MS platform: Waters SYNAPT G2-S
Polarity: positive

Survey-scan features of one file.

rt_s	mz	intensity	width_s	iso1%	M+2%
156	259.097	1.1e3	7	-	-
156	399.165	7.5e2	5	-	-
156	313.162	6.4e2	8	-	-
156	327.121	6.4e2	5	-	-
156	218.119	5.0e2	6	-	-
156	106.066	4.7e2	9	-	-
157	260.186	7.9e3	3	-	-
157	410.181	3.7e3	3	-	-
157	216.139	2.1e3	4	-	-
157	262.108	1.7e3	4	-	-
157	173.083	7.8e2	6	-	-
157	162.055	6.4e2	8	-	-
157	238.107	5.7e2	6	-	-
157	311.147	5.6e2	9	-	-
157	265.143	5.4e2	4	-	-
157	187.113	4.9e2	11	-	-
157	255.135	3.6e2	8	-	-
158	233.092	6.5e3	4	-	-
158	188.071	6.1e3	3	14	-
158	160.076	4.0e3	4	8	-
158	146.060	2.3e3	4	-	-
158	130.065	2.0e3	3	-	-
158	192.102	1.4e3	8	-	-
158	617.236	1.2e3	3	-	-
158	130.050	1.1e3	4	-	-
158	144.081	1.1e3	9	-	-
158	232.099	7.5e2	7	-	-
158	267.121	6.1e2	14	-	-
158	423.160	4.8e2	7	-	-
158	276.125	4.4e2	15	-	-
158	268.154	3.9e2	12	-	-
158	115.055	3.6e2	16	-	-
159	371.131	4.9e3	4	-	-
159	173.118	3.3e3	3	-	-
159	385.146	2.9e3	4	-	-
159	118.066	2.3e3	4	-	-
159	491.806	1.9e3	4	-	-
159	532.981	1.7e3	4	-	-
159	798.462	1.7e3	4	-	-
159	209.117	1.1e3	5	-	-
